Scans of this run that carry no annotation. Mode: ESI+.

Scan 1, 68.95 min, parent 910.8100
#M/Z  RelativeIntensity
282.9290  225
313.2253  90
314.1841  57
564.5576  56
565.5470  64
579.6376  92
580.5528  163
605.5887  52
606.5358  48
625.5670  126
626.5093  377
627.5181  372
628.5258  349
649.6003  181
650.5101  999
651.5157  108
653.5904  89
654.5684  147
668.5894  56
892.7690  205
893.8523  152

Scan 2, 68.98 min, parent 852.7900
#M/Z  RelativeIntensity
550.5599  50
551.5561  236
552.5473  572
553.5277  423
577.5778  327
578.5657  999
579.5186  900
580.2074  43
606.5973  59
607.5718  60
834.8243  49
835.7986  123

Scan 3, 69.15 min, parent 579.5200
#M/Z  RelativeIntensity
123.0656  81
135.0377  101
136.0870  67
137.0657  107
139.1262  41
149.0897  83
150.1081  52
151.1548  80
152.1692  47
165.1337  90
221.2504  76
222.1608  47
239.2070  613
240.1916  452
241.1870  167
247.2089  178
248.2105  265
249.2147  120
265.2155  742
266.2102  999
267.2350  534
297.3065  40
313.2690  113
314.2585  221
315.2463  140
321.2838  112
322.2592  230
323.2467  160
504.4465  53
505.5410  186
523.5312  48
561.3446  49
571.0351  78

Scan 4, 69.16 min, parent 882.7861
#M/Z  RelativeIntensity
120.8648  116
151.1573  127
184.0722  754
215.2101  129
234.7431  127
244.7212  162
264.7423  136
267.9624  141
365.9835  148
575.6517  136
577.5132  593
578.5211  999
599.4946  377
600.4988  896
604.5349  451
613.8416  142
626.5176  389
754.4047  134
785.0078  137

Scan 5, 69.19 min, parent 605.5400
#M/Z  RelativeIntensity
135.0359  84
137.0406  52
149.0729  68
151.0958  62
163.1118  46
165.0998  44
247.1892  196
248.1757  72
249.2143  61
265.2093  999
266.2070  315
267.2250  354
293.2468  106
321.2512  232
322.2592  73
323.2803  57
339.2638  56
340.2942  70
341.3018  126
530.5337  75
531.5578  196
549.5319  47

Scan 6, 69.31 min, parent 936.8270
#M/Z  RelativeIntensity
283.0432  45
589.5790  381
591.7047  58
605.6769  48
637.5875  143
651.5315  99
652.5967  102
654.6340  78
675.6541  53
676.5788  159
677.6118  81
918.8677  84
919.8473  999
936.8211  344

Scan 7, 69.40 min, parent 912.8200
#M/Z  RelativeIntensity
283.0529  166
289.2761  45
346.3672  41
351.3381  66
554.6364  84
563.5931  73
564.6107  159
565.5466  92
572.5588  41
585.6835  128
605.7714  48
606.6651  118
609.4955  40
613.6539  45
627.5567  417
628.5673  999
629.5768  90
630.5944  248
631.5746  211
632.6548  56
650.5575  49
651.5933  129
652.6064  474
653.5585  57
655.6280  56
656.6296  106
800.9657  47
814.8163  61
828.8420  45
894.9314  718
895.8686  718

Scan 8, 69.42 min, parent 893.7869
#M/Z  RelativeIntensity
313.2232  141
369.2723  46
563.5754  999
593.5959  63
594.5811  50
611.5680  485
637.5927  102
651.5629  259
653.5913  169
875.8286  87

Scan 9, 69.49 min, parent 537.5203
#M/Z  RelativeIntensity
99.0896  59
127.1681  55
137.0569  46
141.0616  78
151.0843  47
155.1653  151
225.1926  230
239.2344  130
257.2771  49
263.2665  154
281.2599  706
282.0668  152
282.9825  41
297.2442  188
504.0671  274
505.1297  105
520.0651  999
521.1586  308

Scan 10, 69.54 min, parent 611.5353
#M/Z  RelativeIntensity
141.1655  73
155.1599  118
169.1187  102
171.1616  82
173.1144  51
183.0955  63
185.2088  50
199.1431  59
201.2218  72
213.2056  115
215.1169  73
225.1744  350
227.2083  45
239.1121  62
263.2209  197
269.2259  80
281.2334  753
295.2007  999
297.2344  81
299.3650  65
307.3350  96
311.2998  65
313.2228  186
325.3191  46
327.2610  47
329.3094  103
343.3451  82
351.3135  163
355.0664  339
356.0590  350
357.0430  171
369.2659  871
371.2510  407
387.2659  81
593.5247  145
594.3307  72

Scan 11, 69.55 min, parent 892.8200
#M/Z  RelativeIntensity
563.5527  74
564.5435  83
565.5958  58
577.5532  154
578.5447  478
579.5513  488
590.5665  91
591.5738  359
592.5724  912
593.5752  999
603.5607  52
604.5660  234
605.5615  285
606.5807  108
607.5795  121
617.6003  81
618.5787  291
619.5884  430
875.8277  481
892.8146  114

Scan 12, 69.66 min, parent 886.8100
#M/Z  RelativeIntensity
282.9722  40
537.5327  87
538.5428  248
539.5453  216
612.5754  96
613.5634  133
626.6081  41
627.6307  64
868.8094  46
869.8441  999

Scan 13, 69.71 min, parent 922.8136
#M/Z  RelativeIntensity
311.2708  56
577.6353  903
612.5992  37
623.5482  90
625.6771  41
626.6093  116
638.7440  45
639.6613  116
640.7004  236
641.6424  37
649.7164  172
651.6205  97
665.7272  39
666.7787  46
904.9028  65
905.9094  470
922.8131  999

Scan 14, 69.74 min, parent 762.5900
#M/Z  RelativeIntensity
184.0041  999
185.0042  270
186.0753  102
577.5386  199

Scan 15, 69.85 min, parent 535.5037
#M/Z  RelativeIntensity
111.1317  58
113.0568  43
121.0371  133
123.0330  168
125.0813  53
127.0940  41
135.0295  220
137.0708  103
141.1154  94
149.0887  128
151.1192  103
155.1410  124
163.1226  123
165.1998  44
169.1484  46
177.2114  146
179.1183  78
191.1666  92
193.2057  52
205.1652  98
219.1959  106
233.2329  50
237.1996  116
247.2036  56
253.2283  64
263.2730  147
269.2235  98
281.2771  397
289.2806  542
295.3083  89
307.2868  999
503.1735  115
517.6136  68
519.1316  330
527.1745  105

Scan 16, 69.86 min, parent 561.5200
#M/Z  RelativeIntensity
121.0163  117
123.0433  101
135.0636  159
137.0572  81
149.0479  118
151.0695  59
163.0845  98
165.1902  54
177.1189  121
179.2194  42
191.1702  92
193.1924  57
205.1763  70
219.1624  99
233.2211  56
237.2234  89
261.2819  46
263.2581  47
279.2145  141
289.2556  489
295.2597  132
305.2844  55
307.2487  999
319.2638  48
543.4915  174

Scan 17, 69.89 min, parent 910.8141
#M/Z  RelativeIntensity
283.0252  226
284.1115  53
563.6068  239
565.6339  47
599.5666  61
600.5520  124
611.7028  57
626.6123  91
627.6189  131
628.6249  322
649.6910  207
650.5499  999
651.5154  197
653.6531  190
654.6349  96
892.6624  94
893.9133  487

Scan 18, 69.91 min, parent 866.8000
#M/Z  RelativeIntensity
551.5469  81
552.5273  196
553.5450  196
563.5359  62
564.5446  268
565.5437  423
566.5523  588
567.5686  587
577.5381  141
578.5504  512
579.5620  673
580.5531  138
581.5644  163
591.5684  185
592.5615  755
593.5792  999
606.6122  84
607.5858  97
849.8274  256

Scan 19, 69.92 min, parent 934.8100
#M/Z  RelativeIntensity
601.5093  43
602.5494  49
603.6164  51
604.6151  60
605.5866  106
606.6016  125
607.5663  92
625.6035  146
628.5283  31
631.6881  34
632.7068  71
633.6230  138
634.6016  227
635.6146  150
649.5535  477
650.5497  181
651.5801  104
652.6080  55
653.5798  292
674.6748  45
675.7134  50
677.5892  56
678.6143  99
917.0645  28
917.8571  187
934.8231  999

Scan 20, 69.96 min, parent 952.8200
#M/Z  RelativeIntensity
311.1944  74
607.5967  999
651.5656  248
935.8374  296

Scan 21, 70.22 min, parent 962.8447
#M/Z  RelativeIntensity
311.2430  29
598.5240  20
615.6042  29
617.6740  363
619.6122  30
623.6135  33
626.5662  42
635.6788  42
641.6199  21
649.5988  35
651.5939  70
652.4659  67
653.7144  93
654.7286  75
658.7878  39
659.8121  32
660.7898  24
663.6006  34
677.6931  20
678.7537  50
679.6691  149
680.6395  189
682.6068  94
703.7175  24
705.7065  32
706.6364  24
708.6268  20
771.2690  20
880.7954  26
944.6113  47
945.9457  479
962.8409  999

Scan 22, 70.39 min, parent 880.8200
#M/Z  RelativeIntensity
551.5571  77
552.5627  200
553.5516  175
577.6061  219
578.5869  740
579.5767  932
580.5751  547
581.5541  560
605.6190  210
606.6135  816
607.5640  999
608.3160  41
863.8279  196

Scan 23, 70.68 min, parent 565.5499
#M/Z  RelativeIntensity
123.1405  220
125.0917  58
127.1338  182
137.1553  95
139.1377  43
141.1329  227
155.1820  235
165.1965  52
169.1298  424
179.1679  88
197.2460  128
221.2236  50
225.1693  320
235.2163  62
239.2605  623
253.2220  895
257.3164  50
263.3137  262
265.2964  51
267.3106  112
281.3187  786
282.3373  53
289.3331  63
291.3468  406
297.2327  282
299.3069  84
309.2836  999
325.3248  257
327.2449  95
341.3909  169
353.4025  79
505.4560  88
509.3946  59
529.4424  47
547.5789  121
548.5146  178

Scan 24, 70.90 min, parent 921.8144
#M/Z  RelativeIntensity
313.2448  148
591.6325  999
611.6491  48
639.6391  440
651.5946  244
653.5920  148
903.8973  77

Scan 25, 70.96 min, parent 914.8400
#M/Z  RelativeIntensity
283.0544  102
289.2717  98
351.2868  77
556.5707  43
565.6342  195
566.5666  191
567.7263  88
587.5970  279
601.6319  55
605.8851  44
608.6896  64
612.4106  111
613.6704  78
615.5931  43
617.7435  57
630.6484  509
631.6280  131
632.6218  57
633.6488  53
641.8190  63
651.4922  43
653.5728  64
654.6158  275
657.7561  58
658.6993  67
659.5867  186
801.9330  51
830.8060  41
896.8396  536
897.8482  999

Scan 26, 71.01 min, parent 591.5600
#M/Z  RelativeIntensity
123.0727  147
135.0768  275
136.1627  187
137.1225  245
149.1195  145
151.0733  165
163.1439  257
169.1909  176
177.1349  247
179.2070  185
183.2064  163
191.2059  155
197.1987  225
205.1869  174
239.2508  206
247.2852  224
253.2393  507
265.3112  588
266.2491  195
279.2345  284
281.3280  235
289.2642  294
290.2993  363
291.2184  531
307.3065  762
308.2803  828
309.2933  999
317.3342  229
321.3194  156
323.2645  322
325.2885  192
335.3376  432
363.4380  192
535.4839  243
573.6683  198
574.4037  392

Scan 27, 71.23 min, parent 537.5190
#M/Z  RelativeIntensity
99.0890  83
113.0870  69
123.0573  53
127.0348  117
137.0040  47
141.0659  183
155.0944  220
169.1111  191
183.0668  113
225.1727  427
239.1655  135
257.2540  62
263.2772  294
281.2167  999
282.1843  99
297.2387  245
309.3770  66
504.1944  91
520.0610  413
521.1070  103

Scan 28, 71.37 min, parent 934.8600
#M/Z  RelativeIntensity
549.6346  48
550.5865  101
551.5509  82
577.5849  182
578.5811  511
579.5696  404
604.6445  127
605.5917  292
606.6024  681
607.6210  671
631.6044  141
632.6236  477
633.6266  717
634.6361  836
635.6585  999
659.6501  119
660.6757  346
661.6794  483
662.6740  50
663.6509  60
688.7573  49
917.2955  50
917.9135  663

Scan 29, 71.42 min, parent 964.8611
#M/Z  RelativeIntensity
598.6990  92
604.6260  42
619.6216  999
625.5880  96
626.6555  295
627.6915  65
651.7012  45
653.6011  52
654.5902  230
656.5800  75
665.6234  48
679.6276  107
680.6437  111
681.6153  339
682.7360  654
683.7984  125
707.7316  44
708.7231  136
947.9244  681

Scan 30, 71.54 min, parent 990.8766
#M/Z  RelativeIntensity
311.1701  58
363.3849  45
551.6802  59
597.4856  61
624.6998  177
625.7568  58
626.6521  113
644.6155  48
645.6766  999
651.9442  57
658.8171  57
659.9482  44
664.6033  48
669.6379  61
678.7283  86
680.5596  57
683.6457  55
684.6501  100
691.6864  164
707.6787  41
708.8310  115
709.6432  84
710.6786  94
717.7127  55
718.7133  45
733.7947  63
734.7462  69
837.7766  110
905.5093  67
926.6974  49
930.9442  44
957.5262  47
972.6759  60
973.9355  870

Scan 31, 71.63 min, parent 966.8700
#M/Z  RelativeIntensity
591.6895  59
619.7586  216
620.6882  310
621.6831  400
625.6722  46
626.7924  87
636.7452  81
640.3287  46
667.6483  85
693.9186  65
881.7872  86
931.7511  65
948.9789  165
949.9610  999
950.9842  92

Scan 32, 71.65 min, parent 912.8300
#M/Z  RelativeIntensity
283.0367  121
546.6377  46
573.5606  94
574.5779  145
599.5507  47
600.5871  74
601.5516  134
602.6039  287
606.5858  76
608.7385  62
627.6567  542
628.5737  999
629.6660  123
630.6177  425
633.6807  78
634.6865  85
650.4680  40
651.5689  79
652.6423  345
653.6998  56
655.6793  330
656.6631  655
657.7964  51
670.6395  45
684.7151  68
895.6830  90

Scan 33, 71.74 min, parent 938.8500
#M/Z  RelativeIntensity
283.0182  15
571.5864  14
593.5978  324
598.4808  15
599.5283  17
600.6359  30
625.6381  48
626.5864  67
627.7032  36
628.6531  70
634.7357  22
637.6071  43
653.6777  76
654.5495  82
655.5938  70
656.5770  190
665.6436  13
678.6800  41
681.6429  29
682.5446  45
683.6330  21
684.6405  24
920.6440  17
921.9287  237
938.8396  999

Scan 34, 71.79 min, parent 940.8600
#M/Z  RelativeIntensity
591.6558  166
593.6876  96
594.6644  288
595.7559  76
611.7599  41
630.7202  61
639.7708  48
641.7632  74
654.9389  52
655.8020  99
658.5921  100
667.9250  56
923.8264  999
924.7013  66

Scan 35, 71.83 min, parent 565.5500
#M/Z  RelativeIntensity
123.1298  92
127.0403  475
141.1194  479
153.1210  60
155.0816  618
165.2115  58
169.1111  760
179.1274  137
183.1353  698
197.2282  375
211.2473  147
221.2606  76
225.2270  309
239.2333  446
253.3110  999
258.2162  90
263.2435  179
281.2595  868
282.3514  112
283.2699  73
285.3419  100
290.3381  61
291.2502  802
291.8946  85
297.3098  730
299.3663  187
310.3360  66
325.2773  224
327.2868  100
341.3450  65
353.3747  60
504.7944  83
509.3888  93
547.5712  185
548.3517  356
557.3691  80

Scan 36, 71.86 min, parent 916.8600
#M/Z  RelativeIntensity
342.4169  42
372.2505  89
556.6229  82
577.5504  91
579.6388  61
588.6860  82
589.6230  86
601.5344  51
603.6195  721
605.1644  255
615.7263  104
617.5991  999
619.7917  43
629.6008  154
631.6626  130
632.5974  107
633.5353  114
634.6899  117
643.7078  152
655.5475  66
656.5905  45
657.4774  73
660.5810  188
661.5919  115
780.7758  98
782.5021  45
785.7368  75
794.4162  58
840.1072  51
898.9613  219
899.9304  422

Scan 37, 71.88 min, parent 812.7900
#M/Z  RelativeIntensity
183.9962  403
236.0211  45
474.4367  48
475.2977  99
538.5631  143
539.6454  129
567.6532  46
605.6439  63
627.5787  999
628.6209  72
632.6924  101
650.6845  127
671.5867  46
753.6876  114
794.7113  99
795.7980  158

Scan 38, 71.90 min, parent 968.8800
#M/Z  RelativeIntensity
618.5574  51
619.7001  46
620.6364  176
621.7457  203
640.5475  131
641.6428  228
652.6514  45
659.7174  52
668.7306  51
687.6967  160
712.7166  41
715.6830  49
883.5689  52
950.9874  145
951.9217  999

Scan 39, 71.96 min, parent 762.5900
#M/Z  RelativeIntensity
184.0279  999
185.0886  245
186.0168  75
378.2567  49
577.5572  165

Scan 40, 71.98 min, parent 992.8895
#M/Z  RelativeIntensity
372.4363  50
378.2402  63
498.2912  51
603.4091  72
625.7138  81
643.7455  84
645.6915  374
653.5430  73
667.8542  80
670.6782  75
674.0524  97
679.3385  68
680.7408  85
682.6631  61
690.8918  50
693.6909  49
698.3939  53
709.6525  204
710.6536  221
711.6902  53
723.7053  45
725.9310  40
736.7831  65
748.7898  91
905.5438  44
907.6774  46
974.7679  86
975.8889  999

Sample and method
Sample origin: Homo sapiens
MS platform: LTQ Orbitrap Velos
Preparation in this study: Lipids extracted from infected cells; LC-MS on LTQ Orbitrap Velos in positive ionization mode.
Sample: time: 60 h post-infection; strain: 2B4; material: cells; method: lipidomics, positive ionization, LTQ Orbitrap Velos; dose: MOI 5; treatment: icSARS-CoV delta ORF6 mutant infection
Study: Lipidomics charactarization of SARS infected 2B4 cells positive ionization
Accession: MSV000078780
